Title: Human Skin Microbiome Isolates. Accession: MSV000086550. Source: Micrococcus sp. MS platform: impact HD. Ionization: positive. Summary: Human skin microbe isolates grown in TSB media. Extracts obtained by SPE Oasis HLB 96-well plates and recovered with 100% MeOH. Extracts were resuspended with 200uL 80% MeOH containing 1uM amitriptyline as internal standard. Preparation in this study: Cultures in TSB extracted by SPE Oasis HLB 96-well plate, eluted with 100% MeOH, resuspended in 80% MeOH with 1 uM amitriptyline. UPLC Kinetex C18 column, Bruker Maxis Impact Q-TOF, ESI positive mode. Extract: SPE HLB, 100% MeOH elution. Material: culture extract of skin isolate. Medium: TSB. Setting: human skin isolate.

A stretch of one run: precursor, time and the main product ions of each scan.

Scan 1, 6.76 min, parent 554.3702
(183.135 16)
(211.128 13)
(229.139 39)
(283.249 21)
(296.322 13)
(299.048 12)
(311.285 12)
(324.221 15)
(326.198 14)
(355.061 14)
(550.631 13)
(551.336 14)
(551.386 12)
(551.631 108)
(552.273 15)
(552.368 16)
(552.619 48)
(554.369 999)

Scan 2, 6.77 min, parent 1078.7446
(86.066 105)
(199.163 155)
(227.159 215)
(229.102 82)
(245.171 94)
(340.249 72)
(342.193 292)
(360.204 83)
(380.270 155)
(398.283 133)
(427.284 66)
(455.281 545)
(456.286 134)
(473.292 109)
(493.360 158)
(511.372 322)
(512.376 107)
(568.371 169)
(586.378 81)
(606.444 134)
(624.457 299)
(625.461 105)
(681.455 94)
(699.467 999)
(700.470 412)
(701.472 94)
(737.543 149)
(739.482 65)
(852.580 91)
(947.644 79)
(965.663 244)
(966.661 115)
(1050.745 75)
(1060.736 159)
(1061.737 80)
(1078.746 851)

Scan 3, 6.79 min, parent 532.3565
(283.258 37)
(361.177 41)
(495.296 166)
(496.301 72)
(529.365 44)
(532.354 999)

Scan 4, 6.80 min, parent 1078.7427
(86.065 130)
(199.162 125)
(227.158 248)
(229.103 155)
(245.170 167)
(340.250 122)
(342.194 272)
(380.272 185)
(398.283 204)
(437.272 81)
(455.281 615)
(456.285 150)
(473.295 157)
(493.363 200)
(494.365 79)
(511.372 270)
(512.373 91)
(568.368 143)
(569.372 104)
(586.381 215)
(606.449 108)
(624.456 316)
(625.462 124)
(681.457 97)
(699.467 999)
(700.470 454)
(701.474 103)
(737.545 176)
(739.495 102)
(834.560 92)
(852.569 83)
(965.667 199)
(966.664 106)
(1060.728 162)
(1061.741 83)
(1078.743 947)

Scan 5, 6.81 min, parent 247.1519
(83.029 45)
(84.032 22)
(98.031 32)
(107.031 131)
(124.061 999)
(125.064 79)
(148.063 246)
(149.067 39)
(165.092 92)
(189.093 28)

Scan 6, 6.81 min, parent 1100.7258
(144.042 10)
(708.470 13)
(1100.725 999)

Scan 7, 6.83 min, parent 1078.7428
(199.161 105)
(227.158 222)
(245.167 97)
(340.252 97)
(342.193 330)
(343.193 109)
(380.272 128)
(409.274 168)
(437.276 87)
(455.283 568)
(456.287 107)
(473.291 142)
(493.365 133)
(511.370 450)
(512.374 114)
(523.352 118)
(540.373 108)
(568.371 199)
(569.374 148)
(606.447 106)
(624.459 414)
(625.459 150)
(681.453 146)
(699.466 963)
(700.472 418)
(701.484 121)
(737.551 282)
(738.554 124)
(739.465 104)
(853.581 99)
(965.658 177)
(966.668 127)
(1050.752 131)
(1060.740 126)
(1061.745 97)
(1078.746 999)

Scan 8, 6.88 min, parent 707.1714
(149.021 14)
(194.986 62)
(195.989 15)
(223.050 36)
(224.046 24)
(225.025 18)
(225.044 24)
(266.985 22)
(281.037 11)
(283.034 17)
(284.996 27)
(285.996 22)
(286.997 18)
(299.052 19)
(299.246 19)
(300.051 27)
(301.049 31)
(311.278 14)
(343.011 14)
(355.059 64)
(356.060 65)
(357.059 109)
(358.067 20)
(359.022 39)
(360.020 27)
(361.015 38)
(371.092 15)
(372.100 11)
(373.092 43)
(401.203 17)
(431.082 29)
(466.229 14)
(523.475 25)
(537.492 25)
(705.486 20)
(707.171 999)

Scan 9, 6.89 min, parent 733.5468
(184.057 38)
(194.985 367)
(198.955 53)
(299.245 35)
(450.369 80)
(493.286 43)
(537.483 51)
(559.473 42)
(730.475 42)
(731.482 59)
(731.535 54)
(733.547 999)

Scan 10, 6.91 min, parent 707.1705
(73.015 9)
(149.020 17)
(167.037 11)
(194.985 17)
(207.015 12)
(223.047 46)
(224.047 25)
(225.042 31)
(226.030 12)
(227.015 11)
(283.031 10)
(285.000 38)
(286.003 19)
(286.997 20)
(297.072 12)
(298.070 10)
(299.050 53)
(300.053 19)
(301.049 41)
(341.006 12)
(343.013 14)
(355.062 89)
(356.061 83)
(357.059 85)
(358.062 37)
(359.023 43)
(360.020 21)
(361.015 46)
(362.019 12)
(371.096 22)
(372.094 19)
(373.092 21)
(430.083 14)
(431.079 37)
(537.481 12)
(707.170 999)

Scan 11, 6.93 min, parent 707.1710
(73.013 16)
(149.022 18)
(167.037 16)
(194.985 36)
(223.046 47)
(224.046 24)
(225.041 46)
(266.988 14)
(267.984 16)
(284.997 38)
(285.997 36)
(286.995 29)
(287.997 14)
(299.048 70)
(300.053 42)
(301.047 49)
(341.013 16)
(342.010 16)
(343.005 13)
(355.061 91)
(356.062 87)
(357.059 115)
(358.059 32)
(359.020 36)
(360.020 33)
(361.016 63)
(362.021 17)
(371.096 19)
(372.090 16)
(373.090 25)
(429.086 16)
(431.077 33)
(447.112 13)
(537.489 15)
(705.450 13)
(707.171 999)

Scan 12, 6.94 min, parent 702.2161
(73.013 89)
(91.027 54)
(149.021 88)
(167.033 149)
(194.983 221)
(223.048 443)
(224.050 57)
(225.028 189)
(266.987 62)
(281.037 125)
(282.037 37)
(284.997 315)
(285.998 98)
(287.004 32)
(297.072 65)
(299.049 476)
(300.051 126)
(301.047 82)
(303.012 78)
(341.008 125)
(342.009 30)
(355.062 999)
(356.060 402)
(357.059 214)
(358.059 31)
(359.019 388)
(360.021 186)
(361.018 79)
(371.091 212)
(372.093 87)
(373.070 77)
(429.083 233)
(430.084 74)
(431.080 75)
(445.112 57)
(509.449 31)

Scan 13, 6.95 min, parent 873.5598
(194.979 10)
(593.268 11)
(631.328 13)
(645.343 19)
(646.346 7)
(646.481 8)
(707.174 13)
(708.455 16)
(869.761 7)
(870.726 12)
(871.644 11)
(871.741 29)
(873.559 999)

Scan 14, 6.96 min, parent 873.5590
(631.331 10)
(645.343 15)
(708.451 8)
(712.527 8)
(869.728 13)
(870.726 12)
(871.577 11)
(871.741 39)
(873.560 999)

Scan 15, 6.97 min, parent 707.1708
(194.986 182)
(223.045 60)
(224.047 46)
(225.042 71)
(268.984 50)
(285.003 54)
(299.050 83)
(301.049 78)
(355.061 138)
(356.061 123)
(357.057 90)
(361.031 56)
(431.089 49)
(466.224 46)
(495.263 78)
(523.472 100)
(537.485 197)
(538.497 67)
(552.333 58)
(607.376 66)
(608.391 44)
(646.475 53)
(704.410 54)
(707.170 999)

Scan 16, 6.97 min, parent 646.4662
(95.059 14)
(109.072 15)
(194.984 61)
(509.456 56)
(510.460 14)
(524.471 15)
(534.339 75)
(535.340 41)
(536.349 18)
(545.450 20)
(643.432 16)
(643.484 21)
(646.466 999)

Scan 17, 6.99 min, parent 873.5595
(216.903 6)
(510.452 7)
(631.336 9)
(632.334 6)
(645.349 17)
(708.450 11)
(869.733 8)
(871.738 21)
(873.559 999)

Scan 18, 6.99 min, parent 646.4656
(194.983 34)
(509.454 25)
(517.321 18)
(534.338 93)
(535.343 34)
(643.458 26)
(643.529 20)
(644.532 14)
(646.466 999)

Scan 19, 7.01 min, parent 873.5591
(194.984 14)
(631.336 18)
(645.348 20)
(708.446 11)
(789.454 12)
(869.717 11)
(870.742 12)
(871.575 16)
(871.744 36)
(873.559 999)

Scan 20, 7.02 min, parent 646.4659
(109.072 28)
(194.983 56)
(283.254 27)
(437.184 24)
(509.456 45)
(523.478 36)
(534.339 112)
(535.336 23)
(643.539 26)
(644.022 23)
(646.466 999)

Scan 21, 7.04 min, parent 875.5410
(631.329 16)
(645.341 13)
(708.462 12)
(789.457 15)
(803.483 28)
(871.737 15)
(872.741 25)
(873.559 601)
(875.540 999)

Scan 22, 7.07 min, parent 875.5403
(662.414 8)
(708.460 9)
(789.467 19)
(790.470 10)
(803.483 18)
(804.485 8)
(871.731 8)
(872.742 11)
(873.470 5)
(873.559 155)
(875.540 999)

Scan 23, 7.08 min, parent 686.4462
(95.055 28)
(97.072 28)
(109.000 36)
(109.074 32)
(111.088 32)
(120.940 86)
(145.027 30)
(149.106 27)
(163.986 198)
(194.984 53)
(207.190 42)
(251.069 25)
(283.249 44)
(299.244 209)
(300.258 30)
(301.255 28)
(327.238 26)
(355.067 35)
(355.242 39)
(369.257 146)
(370.256 34)
(395.160 46)
(401.200 39)
(437.184 26)
(500.201 75)
(501.203 46)
(502.217 25)
(523.471 227)
(524.464 46)
(545.450 152)
(546.450 46)
(549.492 31)
(550.514 75)
(643.430 125)
(644.439 45)
(686.440 999)

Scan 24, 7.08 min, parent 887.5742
(194.986 13)
(299.254 13)
(420.218 6)
(645.345 34)
(717.467 15)
(718.470 9)
(884.820 6)
(887.575 999)

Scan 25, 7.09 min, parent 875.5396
(449.265 5)
(576.320 5)
(662.408 6)
(663.408 5)
(676.375 6)
(708.460 6)
(789.469 24)
(790.468 13)
(803.481 19)
(804.491 9)
(871.748 6)
(872.745 9)
(873.560 51)
(875.540 999)

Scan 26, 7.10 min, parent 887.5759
(194.983 16)
(299.245 6)
(419.222 5)
(524.477 6)
(645.351 25)
(646.343 6)
(647.364 6)
(717.467 6)
(718.469 5)
(887.576 999)

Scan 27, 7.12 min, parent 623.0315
(125.965 40)
(269.924 46)
(287.934 42)
(289.932 61)
(290.916 45)
(291.927 39)
(331.945 122)
(333.940 41)
(351.951 97)
(353.947 43)
(373.956 44)
(393.964 248)
(413.971 151)
(415.966 141)
(455.983 195)
(457.978 61)
(475.989 250)
(477.987 410)
(478.985 41)
(540.005 999)
(541.007 110)
(558.015 326)
(623.032 970)

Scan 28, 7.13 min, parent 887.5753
(299.247 8)
(645.346 38)
(646.353 10)
(887.575 999)

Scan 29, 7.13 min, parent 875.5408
(194.983 18)
(708.454 16)
(790.461 14)
(804.481 17)
(871.749 15)
(872.750 26)
(873.562 66)
(875.539 999)

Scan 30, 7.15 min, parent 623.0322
(289.931 83)
(329.949 49)
(331.943 123)
(333.941 46)
(351.951 80)
(393.964 230)
(395.962 39)
(413.971 138)
(415.967 126)
(455.984 190)
(457.979 77)
(475.990 228)
(477.986 360)
(478.982 41)
(540.004 935)
(541.005 104)
(558.015 309)
(623.032 999)

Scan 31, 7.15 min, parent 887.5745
(194.985 17)
(419.218 5)
(523.467 6)
(524.471 7)
(645.350 47)
(646.356 21)
(717.473 10)
(739.458 6)
(887.575 999)

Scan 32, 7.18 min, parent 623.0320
(269.924 46)
(289.932 69)
(290.915 43)
(291.926 43)
(331.944 110)
(351.952 90)
(353.948 39)
(393.964 225)
(395.958 52)
(413.971 143)
(415.968 135)
(455.982 184)
(457.978 59)
(475.990 216)
(477.985 387)
(478.986 40)
(540.004 999)
(541.005 96)
(558.016 340)
(623.032 963)

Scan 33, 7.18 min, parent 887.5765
(194.984 6)
(419.216 6)
(523.468 8)
(645.345 31)
(646.352 17)
(717.466 10)
(718.461 9)
(803.482 12)
(887.575 999)

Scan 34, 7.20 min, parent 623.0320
(125.966 40)
(269.923 42)
(287.936 48)
(289.932 79)
(290.916 41)
(329.947 43)
(331.944 105)
(351.952 80)
(353.947 41)
(373.955 50)
(393.964 255)
(395.960 43)
(413.970 150)
(415.965 140)
(455.982 200)
(457.977 55)
(475.990 224)
(477.986 411)
(478.986 40)
(540.004 999)
(541.007 101)
(558.016 328)
(623.032 965)

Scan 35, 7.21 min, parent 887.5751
(194.983 15)
(214.125 8)
(299.246 7)
(300.253 7)
(377.201 8)
(399.288 9)
(413.298 7)
(523.464 7)
(524.472 8)
(541.344 6)
(645.348 54)
(646.357 12)
(717.469 12)
(718.489 7)
(726.492 8)
(739.447 8)
(803.479 35)
(804.486 11)
(817.502 13)
(839.589 7)
(887.575 999)

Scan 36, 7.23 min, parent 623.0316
(269.923 43)
(287.935 41)
(289.932 62)
(290.913 49)
(291.926 46)
(311.937 43)
(329.948 44)
(331.943 123)
(351.951 76)
(353.946 50)
(373.957 47)
(393.964 241)
(395.958 44)
(413.970 152)
(415.966 136)
(455.982 228)
(457.980 65)
(475.989 244)
(477.986 378)
(540.003 999)
(541.006 128)
(558.015 318)
(623.032 973)

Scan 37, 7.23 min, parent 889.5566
(645.344 9)
(803.481 17)
(804.490 8)
(817.493 6)
(887.574 185)
(889.556 999)

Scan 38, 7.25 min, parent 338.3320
(88.043 343)
(93.039 453)
(97.071 318)
(102.060 483)
(107.058 550)
(116.084 284)
(184.868 385)
(195.080 296)
(256.249 999)
(257.254 381)
(338.334 440)

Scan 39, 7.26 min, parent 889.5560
(194.983 6)
(676.412 8)
(803.477 26)
(804.481 14)
(817.493 7)
(887.575 112)
(889.555 999)

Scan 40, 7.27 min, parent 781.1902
(73.014 20)
(167.034 27)
(223.048 83)
(224.050 26)
(225.042 52)
(226.028 31)
(266.990 16)
(268.983 15)
(281.041 29)
(282.037 16)
(283.038 20)
(284.996 49)
(285.997 42)
(286.995 30)
(297.072 14)
(299.050 111)
(300.050 64)
(301.049 54)
(302.047 15)
(341.008 14)
(355.063 182)
(356.061 136)
(357.059 172)
(358.059 81)
(359.020 63)
(360.022 44)
(361.016 73)
(371.093 62)
(372.093 39)
(373.090 64)
(374.088 17)
(375.081 14)
(429.091 23)
(430.085 37)
(431.078 63)
(781.190 999)
